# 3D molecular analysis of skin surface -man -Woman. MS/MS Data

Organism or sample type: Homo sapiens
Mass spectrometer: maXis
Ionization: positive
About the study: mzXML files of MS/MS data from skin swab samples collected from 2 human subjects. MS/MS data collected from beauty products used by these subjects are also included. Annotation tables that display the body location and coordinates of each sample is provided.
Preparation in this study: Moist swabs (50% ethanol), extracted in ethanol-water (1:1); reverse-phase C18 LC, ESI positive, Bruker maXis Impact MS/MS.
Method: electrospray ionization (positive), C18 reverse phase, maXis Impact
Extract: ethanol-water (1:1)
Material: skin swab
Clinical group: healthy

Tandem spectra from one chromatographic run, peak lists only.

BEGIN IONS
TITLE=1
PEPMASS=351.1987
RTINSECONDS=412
163.1168 40
231.0901 29
239.0191 35
254.3001 21
290.2760 24
309.2025 100
310.2056 35
313.2904 22
331.2013 32
331.3172 34
349.1817 87
END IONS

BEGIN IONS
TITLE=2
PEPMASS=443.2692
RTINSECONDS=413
97.0679 44
150.9793 54
165.0437 67
175.1092 57
242.1921 35
249.1160 50
257.7451 45
305.1837 31
308.0026 62
309.2017 38
342.2395 44
357.1611 60
359.0176 35
370.2843 42
382.2774 42
385.1737 44
394.7186 52
400.2372 39
417.9215 48
420.1293 44
425.3419 50
441.2954 100
END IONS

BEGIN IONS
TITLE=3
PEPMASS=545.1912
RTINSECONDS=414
111.9956 68
176.1087 65
191.1084 61
226.9432 49
227.1261 56
248.9150 54
279.1356 56
305.1663 62
307.2068 59
353.2681 46
409.3133 59
453.9025 46
457.2538 77
461.1812 52
462.1305 66
483.1593 49
484.1615 58
489.1661 48
505.0003 100
530.3398 48
541.8261 61
542.4563 46
END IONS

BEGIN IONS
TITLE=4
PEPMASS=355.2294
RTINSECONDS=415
97.0502 68
131.0888 59
153.0869 57
168.1205 60
176.0636 69
251.1647 36
265.1420 56
266.9889 15
267.1581 45
296.0714 15
297.2848 51
313.1716 68
313.2914 47
315.2987 43
316.2889 52
319.3007 59
331.2045 28
331.3070 100
340.3613 67
353.1689 44
END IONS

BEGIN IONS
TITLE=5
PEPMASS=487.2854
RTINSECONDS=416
174.0573 73
232.8598 52
233.2000 60
254.2140 65
299.2471 76
309.1593 56
311.1780 55
363.1237 100
369.3273 68
375.1053 53
378.9499 52
401.2845 53
425.3414 60
427.1985 52
446.3784 60
447.1524 76
449.8116 89
461.2492 61
471.3733 77
481.1837 53
485.2678 68
485.3571 89
END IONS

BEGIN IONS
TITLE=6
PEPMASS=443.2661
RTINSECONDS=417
135.0068 85
187.1485 52
194.1908 62
215.1431 92
219.1363 68
231.0778 72
273.1798 73
315.0057 65
341.9413 77
351.9041 60
357.8495 52
361.9115 67
376.7260 80
385.1753 52
386.1741 75
425.3376 97
436.1001 72
441.2056 77
441.2373 88
441.2983 67
441.3728 60
441.7492 100
END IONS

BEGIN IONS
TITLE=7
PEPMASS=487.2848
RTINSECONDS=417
84.9115 56
168.0999 100
188.1025 83
199.0936 70
231.0627 50
263.1693 61
295.1068 58
301.2783 76
353.2156 53
370.2153 68
380.1171 56
385.1775 67
400.3605 48
430.2437 50
445.1645 58
445.3828 62
449.1790 83
467.8030 61
480.0410 62
484.5511 88
485.2876 65
485.3750 88
END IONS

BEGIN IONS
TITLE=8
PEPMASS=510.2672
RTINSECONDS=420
95.0901 56
151.0770 56
194.1657 56
196.1060 51
241.0845 57
261.9181 65
289.0361 54
296.8937 68
311.2893 100
311.3255 68
312.3151 78
315.0055 57
383.1686 51
395.3511 73
423.9841 63
475.8209 65
492.2911 73
495.3468 60
507.3141 68
507.7942 76
507.9511 63
508.3428 83
END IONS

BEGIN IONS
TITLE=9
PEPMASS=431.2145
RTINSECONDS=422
164.9235 19
256.2074 25
302.7065 19
310.9500 19
311.2929 100
312.2939 31
313.3135 23
316.0979 28
323.2028 22
329.1853 29
335.9221 24
345.3942 24
367.2018 30
371.1079 20
389.2224 17
390.2871 19
411.3246 22
423.2184 20
428.3676 24
429.2041 20
429.2618 28
429.3167 53
END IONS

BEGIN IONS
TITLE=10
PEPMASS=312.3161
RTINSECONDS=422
135.0091 81
151.1529 100
161.1024 85
199.0542 65
290.0487 85
END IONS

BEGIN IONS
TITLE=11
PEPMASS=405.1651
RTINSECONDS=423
129.9930 9
207.0560 9
231.2866 10
251.2374 9
279.1754 8
313.8871 9
323.2279 8
325.2723 100
326.2741 39
327.2836 9
345.1798 11
345.2389 8
347.9991 9
378.1874 8
378.2687 8
378.3315 9
397.2568 7
402.3578 8
403.0607 8
403.1697 11
403.3564 9
403.3873 7
END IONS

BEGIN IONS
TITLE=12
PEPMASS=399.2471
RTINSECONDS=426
77.9708 43
113.0617 52
184.0663 40
214.0671 38
270.9777 17
277.2738 37
282.1495 23
296.3015 35
297.7934 20
306.2035 24
308.3104 48
311.2847 55
311.3472 43
312.2965 100
327.1398 35
339.2242 33
362.7644 18
379.3188 31
386.2998 11
394.4029 38
397.2852 42
397.3169 27
END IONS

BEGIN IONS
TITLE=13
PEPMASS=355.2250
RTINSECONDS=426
89.0968 52
170.1368 100
220.9283 48
264.2393 81
278.2223 89
288.9183 59
300.1814 54
303.2924 59
313.8558 54
317.9480 63
320.8358 61
327.3414 63
331.2997 83
338.3597 72
349.3149 37
353.1899 46
END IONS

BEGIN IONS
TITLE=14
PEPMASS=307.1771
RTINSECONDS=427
125.1365 30
135.0024 26
215.2362 29
217.0589 25
245.0063 37
251.1999 22
264.9158 29
269.8651 29
291.2671 40
305.1537 100
305.1876 58
305.2119 35
305.2884 22
END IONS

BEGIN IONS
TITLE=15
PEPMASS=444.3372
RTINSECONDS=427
109.1458 30
167.1494 32
176.1563 37
253.1115 43
311.2906 100
311.3336 39
312.2993 67
318.6827 25
334.3850 39
346.9421 33
353.2645 36
362.0519 25
377.2209 39
380.7267 35
381.2939 34
383.9369 35
427.3184 28
437.9350 40
441.7621 32
442.2558 48
442.3934 54
444.3405 36
END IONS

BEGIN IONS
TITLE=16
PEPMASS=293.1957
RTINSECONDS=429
99.9195 14
112.9177 16
113.1483 8
133.1221 17
140.1061 19
142.1236 19
144.1389 28
158.1208 10
160.1345 100
161.1407 17
168.0844 19
221.8696 5
227.8494 17
229.1248 16
247.0848 11
273.2094 28
278.0527 16
288.2249 18
291.2260 13
END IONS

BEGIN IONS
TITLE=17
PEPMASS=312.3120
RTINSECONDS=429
134.0674 100
135.0092 57
161.8282 72
168.2135 97
173.0953 48
181.1645 62
191.8436 59
192.8067 48
201.9763 64
211.0669 81
264.9219 90
267.1680 67
268.1642 71
273.1798 81
277.2005 83
277.2834 38
293.2500 43
293.2841 53
END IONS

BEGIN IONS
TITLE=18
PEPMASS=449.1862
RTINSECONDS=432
88.0424 6
135.0115 7
148.9543 5
198.2354 5
226.9552 8
239.0652 7
271.2428 6
280.8471 5
296.1402 5
315.0058 5
323.0205 6
341.2279 5
350.3009 4
368.1622 8
369.2989 100
369.4059 6
370.3016 22
371.3091 5
409.2167 5
447.1066 5
447.2160 8
447.2805 9
END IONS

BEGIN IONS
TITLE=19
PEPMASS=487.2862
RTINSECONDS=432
116.8485 58
137.0143 52
141.0665 48
155.0928 41
161.0166 43
244.8784 46
261.1266 65
271.1248 46
347.3136 52
348.1403 46
355.9700 65
367.1853 42
401.3408 54
428.2773 39
440.3201 52
467.3772 77
469.3238 61
484.3017 58
485.1055 100
485.2744 52
485.3151 90
485.3839 56
END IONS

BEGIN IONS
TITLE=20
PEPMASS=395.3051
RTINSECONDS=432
105.0724 38
109.0709 34
133.1107 37
159.8824 46
193.7862 33
223.0153 31
273.2588 33
287.1078 34
319.2619 24
333.1851 44
337.1415 37
353.1783 29
371.1656 24
377.3272 44
378.3424 31
380.3835 31
390.2087 30
393.1777 31
393.2073 100
393.2636 32
393.3163 21
393.3874 20
END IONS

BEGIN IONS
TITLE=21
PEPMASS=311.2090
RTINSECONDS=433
131.0046 61
142.1534 24
142.9398 50
158.9653 57
175.1435 80
192.9561 78
195.0904 31
262.9822 54
268.7317 83
270.9545 89
271.2822 87
273.0287 48
283.8230 100
292.1913 35
293.2809 57
296.8084 72
308.1843 100
309.1248 81
309.2018 98
END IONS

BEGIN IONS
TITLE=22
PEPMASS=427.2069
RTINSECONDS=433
141.1658 27
151.0990 22
157.1415 19
177.0421 17
191.0040 25
209.0366 19
213.0723 18
231.0659 22
255.0368 18
324.3202 19
330.1952 19
339.3228 21
347.3150 100
348.3181 32
350.3233 17
360.0667 18
365.6807 20
385.2137 19
414.2683 19
425.2599 20
425.2968 16
427.2055 16
END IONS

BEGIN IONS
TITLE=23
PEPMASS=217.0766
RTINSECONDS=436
76.0672 10
91.0892 36
128.0288 64
137.1260 91
142.1841 74
160.1188 100
172.0965 88
183.2326 10
208.0794 97
END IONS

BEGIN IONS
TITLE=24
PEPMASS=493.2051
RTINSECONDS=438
144.0792 11
179.1213 13
223.8958 10
233.0422 9
238.1337 11
246.1723 14
249.1097 10
311.2555 8
347.2163 13
385.0643 12
409.1576 9
412.1484 9
413.3248 100
414.3245 26
415.3123 11
415.3348 9
421.2884 8
427.2235 14
429.1588 10
435.3151 9
460.3012 11
491.2544 8
END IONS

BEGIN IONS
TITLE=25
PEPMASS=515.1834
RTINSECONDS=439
135.1040 50
146.0085 50
217.1202 40
228.7997 48
239.1484 85
261.1556 44
310.9784 36
323.4034 36
395.3001 36
435.3658 100
436.3806 38
438.3015 49
447.1108 37
460.3015 51
482.3087 38
482.8227 38
483.3213 56
488.6778 55
511.8307 45
512.3340 41
512.7935 60
513.3622 42
END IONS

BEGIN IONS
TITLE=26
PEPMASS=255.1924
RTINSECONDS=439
77.8829 34
111.0835 31
121.0894 34
121.1091 48
125.0964 32
129.1414 29
135.1179 33
139.1096 34
143.0326 44
151.0870 21
151.1530 37
153.1658 35
163.1482 30
181.1592 26
196.0978 30
200.1677 33
214.9471 36
219.2082 56
220.2127 23
233.9332 33
237.2221 100
253.1304 27
END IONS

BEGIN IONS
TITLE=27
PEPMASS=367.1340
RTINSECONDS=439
116.9625 37
135.0069 56
142.9398 100
175.0619 63
184.8878 63
189.0399 94
255.2116 28
299.1855 65
302.2187 61
323.0278 74
324.3274 87
338.3484 61
344.0717 43
347.1830 83
365.1596 46
365.2280 44
365.2585 35
END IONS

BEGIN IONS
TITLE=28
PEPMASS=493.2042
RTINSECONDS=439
109.0689 31
131.0730 26
141.0878 27
223.1729 19
244.2218 25
311.2802 33
313.1966 20
315.0306 17
329.2376 19
348.1218 34
388.3673 25
410.6512 27
413.3227 100
417.2343 29
435.2779 19
451.2313 25
454.1146 38
454.2419 24
460.3056 21
461.3053 23
490.2847 24
491.2590 19
END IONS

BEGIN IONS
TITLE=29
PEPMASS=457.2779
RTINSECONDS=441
118.0822 70
139.0390 44
224.2118 39
233.1914 34
254.1511 47
287.9652 45
313.2814 33
316.1940 35
319.1840 40
325.3103 33
327.1866 51
329.1765 33
337.1163 45
339.3265 53
339.3328 48
351.2143 40
374.1893 49
389.1642 42
413.3780 100
415.2372 37
441.3609 41
450.3107 60
END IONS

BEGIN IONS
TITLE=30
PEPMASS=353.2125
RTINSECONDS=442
96.9621 70
111.0668 100
136.0843 92
142.9946 77
143.0874 67
147.0830 87
147.1095 73
171.7941 82
179.0709 75
184.1661 75
193.1193 70
218.0391 80
224.1432 63
274.2237 73
288.1982 82
295.1960 62
313.1879 72
313.2980 83
331.1090 73
331.3246 83
349.3260 98
351.2510 78
END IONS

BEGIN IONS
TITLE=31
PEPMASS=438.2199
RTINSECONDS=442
161.0168 43
173.0824 42
183.0229 45
218.1008 47
239.1546 48
256.0708 48
286.1748 45
293.1788 46
308.1449 58
310.1509 53
354.1454 100
354.2303 57
371.2426 43
389.2975 47
398.1438 54
399.2071 44
400.2256 43
406.1914 44
435.2766 46
435.7972 49
436.1671 49
436.3000 54
END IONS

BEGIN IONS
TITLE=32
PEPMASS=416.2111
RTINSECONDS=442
156.8649 49
192.9368 60
196.0812 43
249.0785 52
265.1684 71
266.1576 47
311.1926 46
314.1766 37
319.1910 50
338.2681 56
353.2721 43
354.2750 38
359.2253 49
372.9815 41
394.1024 36
399.2985 52
402.2864 43
405.7904 41
413.2606 37
413.3264 52
414.3211 58
414.3981 100
END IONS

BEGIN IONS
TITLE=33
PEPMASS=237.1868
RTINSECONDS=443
98.9611 49
100.9685 50
109.0979 28
127.1163 50
136.1166 40
137.9031 50
167.1826 79
194.0383 67
197.9160 64
207.0531 43
219.2122 100
220.2157 58
235.1613 53
END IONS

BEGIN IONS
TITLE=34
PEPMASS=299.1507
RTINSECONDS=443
126.9190 47
165.1281 35
173.1555 44
220.2187 55
229.0404 42
236.9468 53
238.2258 100
257.2549 53
282.2092 56
288.8198 32
297.0345 7
297.2441 37
END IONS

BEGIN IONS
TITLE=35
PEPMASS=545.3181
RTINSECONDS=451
179.0654 56
235.7964 83
262.1340 64
270.9740 64
407.2464 57
407.9616 53
425.8877 57
441.2265 57
480.2809 57
485.7565 74
492.9672 73
495.0150 54
507.4223 73
511.4422 57
511.8113 56
526.3510 71
534.4537 100
535.7288 53
541.2471 53
542.6276 54
542.6647 51
543.4299 57
END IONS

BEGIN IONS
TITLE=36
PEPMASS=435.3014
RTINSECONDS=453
98.0782 48
133.0899 100
169.1024 44
177.1108 41
221.1439 38
239.1450 34
241.2484 45
267.1906 45
285.2833 60
291.1986 42
299.2025 37
369.2930 37
375.8920 47
378.3034 37
390.2359 56
395.2364 44
413.2236 42
414.1747 44
416.9007 40
429.1175 38
433.2082 41
435.2982 60
END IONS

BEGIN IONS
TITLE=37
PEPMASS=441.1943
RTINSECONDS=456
97.0678 80
104.9500 54
106.0004 59
145.1032 61
203.1487 76
263.1013 74
270.9574 56
291.8951 83
295.1613 81
307.1472 89
315.0020 57
323.2169 56
381.2972 57
383.3010 78
397.2208 54
398.1415 63
403.1563 100
421.3861 89
426.2161 72
429.3317 56
439.1637 87
439.3265 70
END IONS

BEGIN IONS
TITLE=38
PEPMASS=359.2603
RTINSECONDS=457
123.1189 23
137.1285 30
151.1562 35
153.1215 12
167.1828 20
223.0183 31
249.2669 28
267.2701 100
268.2723 48
283.2802 11
285.2890 33
287.0405 15
289.1515 15
311.1890 30
321.2455 20
328.8586 31
334.8837 22
341.2574 30
341.3047 73
342.3121 48
357.1876 29
357.2477 14
END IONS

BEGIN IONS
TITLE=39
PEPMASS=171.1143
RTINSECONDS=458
98.9651 90
112.9601 75
125.1364 78
126.1424 100
130.1701 69
165.9167 10
END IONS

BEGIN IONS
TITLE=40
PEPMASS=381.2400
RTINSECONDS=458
135.1226 42
139.0108 44
147.9458 45
184.8933 59
244.1535 48
267.0414 55
277.1346 45
296.9114 48
313.2129 100
314.2155 45
315.0096 58
323.1353 47
325.2278 49
327.2297 55
338.2572 45
338.3487 58
339.1618 51
342.1552 41
352.1846 59
361.1439 66
379.1901 58
379.2788 86
END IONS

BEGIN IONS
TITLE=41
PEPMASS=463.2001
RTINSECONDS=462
135.1686 20
140.9978 36
169.8432 19
200.8578 19
221.2149 30
234.1187 24
241.8514 36
279.2251 25
351.2285 20
358.8702 16
365.3075 38
383.3107 100
384.3188 24
384.3927 18
385.3061 19
387.0151 21
401.2886 18
417.2501 22
420.3003 19
425.3497 19
446.2061 26
456.6620 14
END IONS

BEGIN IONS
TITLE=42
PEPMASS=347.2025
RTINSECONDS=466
192.1275 35
264.8473 56
301.2057 43
303.2571 45
315.3129 40
318.1923 22
343.9422 54
345.0851 100
345.1537 56
END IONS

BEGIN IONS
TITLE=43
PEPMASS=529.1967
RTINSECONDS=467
135.0022 87
142.9421 56
199.1694 56
250.1787 64
256.1311 84
256.9055 59
260.9594 100
295.2025 62
336.9521 54
409.3294 57
425.3254 56
449.3731 31
453.3303 34
460.1476 64
467.3728 74
468.3413 43
486.3752 49
487.6927 67
498.3102 62
526.3009 77
527.2859 70
527.4062 36
END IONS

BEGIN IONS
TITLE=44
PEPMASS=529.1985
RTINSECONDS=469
120.0906 71
177.1108 69
195.1152 96
197.1189 75
239.1511 83
276.3033 62
299.2850 67
313.2174 85
328.1910 63
361.2706 100
427.1780 63
427.8775 79
439.1680 79
441.3099 75
450.3948 67
453.3427 92
458.9571 67
473.4538 65
487.3716 75
514.3624 87
526.2960 83
527.2797 62
END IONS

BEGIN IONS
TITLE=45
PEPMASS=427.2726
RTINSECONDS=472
113.1419 34
152.0373 77
198.2100 55
209.1170 72
226.9491 55
235.8024 58
264.8990 58
302.9661 74
314.2290 58
323.2313 62
324.0869 74
359.0248 77
366.2399 100
377.9164 83
385.1930 83
407.8609 49
408.3272 60
408.4840 66
409.3573 68
422.2813 43
425.2897 72
425.4646 66
END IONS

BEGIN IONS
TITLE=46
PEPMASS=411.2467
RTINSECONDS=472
164.1093 100
232.1316 78
251.0354 67
345.0059 75
351.2808 72
354.3346 58
356.1198 70
356.7548 23
380.3963 58
391.3295 55
395.3669 45
404.1359 38
409.2025 72
409.2681 43
409.2979 48
END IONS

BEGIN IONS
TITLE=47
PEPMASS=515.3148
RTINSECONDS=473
111.0435 57
147.0778 88
164.9438 68
186.9659 63
199.1213 88
210.1194 73
230.1135 63
232.1344 72
243.9415 57
279.1916 55
305.1484 57
322.9055 65
373.3726 73
377.2045 60
381.8761 72
408.9463 57
427.2434 63
447.3077 67
493.9478 100
507.3454 67
509.2926 82
512.3555 72
END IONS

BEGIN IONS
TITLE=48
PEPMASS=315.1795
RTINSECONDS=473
127.0803 58
176.1427 72
207.2591 67
213.0922 100
232.8930 65
243.0162 65
261.1101 30
312.3584 95
313.2087 82
313.2418 47
313.3651 89
END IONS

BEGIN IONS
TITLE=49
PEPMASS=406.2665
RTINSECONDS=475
135.0067 69
166.1011 40
217.9741 62
247.0471 60
269.8710 51
270.9738 53
281.0569 64
305.2321 76
337.7845 35
337.9784 87
340.2188 84
346.2081 38
347.0825 40
348.9238 62
349.1654 53
360.3210 82
377.2744 67
378.2181 100
384.9078 56
403.1603 33
403.3241 64
END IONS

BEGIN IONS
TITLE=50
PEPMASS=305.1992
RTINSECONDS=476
95.0921 100
210.1082 73
258.8741 64
END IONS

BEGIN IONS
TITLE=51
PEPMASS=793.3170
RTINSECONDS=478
135.0114 18
193.2048 27
245.1149 28
250.8810 20
268.8163 20
270.9615 25
309.1280 23
406.2831 21
493.3117 22
560.1735 20
575.1509 22
587.9301 18
673.3818 20
673.4819 100
674.4876 69
674.5287 21
715.5344 20
759.4492 18
759.5040 27
768.9000 21
774.4778 24
790.0507 20
END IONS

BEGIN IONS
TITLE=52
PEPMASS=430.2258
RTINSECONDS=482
90.9809 62
135.0067 59
195.0066 46
224.1516 45
226.9544 66
243.2303 44
245.1957 59
253.2028 62
271.1932 56
308.2466 51
310.2693 66
339.0473 83
362.9112 51
385.1575 51
387.2850 76
393.9000 48
414.3769 54
427.3385 100
427.4451 69
428.2994 93
428.3755 59
428.4124 52
END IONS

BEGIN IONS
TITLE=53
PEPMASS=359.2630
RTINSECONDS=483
109.1045 31
111.1189 21
115.1329 21
123.1208 45
138.1413 26
197.0292 21
214.1712 29
226.9517 18
249.2662 25
267.2678 79
268.2718 23
270.0668 21
285.2825 34
303.8481 27
313.1042 17
329.2621 35
341.3026 100
341.7309 21
342.3144 18
343.0712 25
343.3034 21
344.3071 23
END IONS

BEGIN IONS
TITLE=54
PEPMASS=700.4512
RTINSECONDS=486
199.0878 100
201.0016 71
242.9233 46
253.9824 74
270.9508 51
314.3241 49
315.0019 45
315.2320 52
440.9503 61
451.3702 43
529.2307 74
535.2264 54
549.5374 46
611.9092 54
632.3532 80
637.2216 58
639.4992 52
653.2502 71
656.4075 84
684.5214 61
697.4545 54
698.4489 49
END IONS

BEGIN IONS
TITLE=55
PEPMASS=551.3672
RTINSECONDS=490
123.1187 32
133.0918 100
141.1655 25
168.8565 28
177.1120 28
189.8448 33
235.1579 25
239.0247 31
298.3416 26
313.3081 59
327.2258 31
328.2123 60
352.9870 25
357.3298 54
359.0396 28
399.9858 25
482.2666 26
485.3875 28
511.2210 24
517.8430 24
518.3547 32
549.3698 27
END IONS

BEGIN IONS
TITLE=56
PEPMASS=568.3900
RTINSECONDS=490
115.0911 35
133.0898 35
139.1489 45
166.9895 49
226.9459 58
238.7971 42
265.1612 48
277.0941 33
294.9423 30
327.2109 33
358.3612 44
433.8914 37
435.3144 31
466.3358 33
516.1823 46
547.3096 30
551.4443 100
552.4608 63
553.4540 35
553.5001 30
565.3657 32
566.3361 32
END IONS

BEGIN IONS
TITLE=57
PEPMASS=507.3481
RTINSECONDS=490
116.9967 61
133.0874 100
177.1163 88
184.8901 63
225.2612 68
234.8650 68
283.1787 65
284.1779 81
305.9798 63
313.3087 82
314.3205 68
314.9947 79
317.3300 60
324.6924 72
350.7809 58
357.3335 74
381.3280 79
451.7928 67
468.3535 75
505.1112 74
505.3751 70
505.7555 60
END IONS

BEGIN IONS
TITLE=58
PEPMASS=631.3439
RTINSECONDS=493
135.0136 87
160.0457 70
217.2782 68
226.9589 83
231.0957 75
239.1202 85
294.8603 75
301.2158 68
362.9225 72
363.9221 70
375.1744 70
415.3091 75
443.3478 79
455.3614 79
470.3150 74
497.3814 77
499.2890 79
517.2771 100
576.8840 75
583.3785 79
594.7477 94
598.3980 79
END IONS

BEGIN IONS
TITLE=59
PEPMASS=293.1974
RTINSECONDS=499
93.9737 20
97.9934 21
100.0846 16
115.9638 17
141.1183 27
142.1285 26
156.9543 20
158.1232 27
160.1345 100
161.1358 23
162.0028 6
226.9503 33
230.9960 14
231.1412 17
233.2000 21
265.7094 24
273.2122 19
274.2233 15
275.2260 9
276.2206 12
288.8940 11
291.2352 19
END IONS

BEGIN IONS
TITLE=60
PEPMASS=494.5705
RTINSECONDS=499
130.9293 89
135.0084 75
193.1273 100
226.9730 54
270.9804 79
288.9245 82
315.0091 49
353.3201 100
354.3083 77
359.0324 77
361.3097 58
411.9260 67
413.9965 61
419.3543 47
424.2054 79
430.9125 47
454.2244 91
455.2513 51
457.2193 68
460.2753 95
474.2508 70
492.3441 89
END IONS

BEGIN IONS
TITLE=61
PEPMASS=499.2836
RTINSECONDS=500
166.0936 69
195.1237 59
226.9518 100
227.9577 51
241.0230 51
257.2502 71
299.0341 57
335.6853 79
378.4392 54
381.2977 53
408.9149 62
410.9375 60
412.3223 60
419.3713 56
461.2412 73
472.1778 69
479.9585 73
480.3029 75
491.5413 87
493.2767 53
497.2270 49
497.3380 54
END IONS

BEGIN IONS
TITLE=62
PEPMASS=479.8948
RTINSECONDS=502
165.0129 45
169.0428 66
184.8875 49
185.8873 55
224.2292 62
259.0660 94
260.9527 55
265.9559 51
282.1355 85
287.7789 51
309.9856 72
315.8572 77
322.7878 91
353.2976 89
395.1413 100
396.2260 79
460.2795 64
476.6589 79
477.1494 72
477.3239 87
477.3543 49
478.3636 64
END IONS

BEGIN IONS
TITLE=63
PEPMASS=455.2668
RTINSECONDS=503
127.0399 60
195.1011 57
226.9429 77
259.9377 66
264.9377 32
266.1310 76
302.0002 70
303.2569 100
329.2370 43
351.6685 79
365.9921 64
372.9498 51
387.2497 53
390.9907 49
413.2636 45
419.7167 23
420.4917 68
451.3277 55
453.2279 42
453.2914 38
END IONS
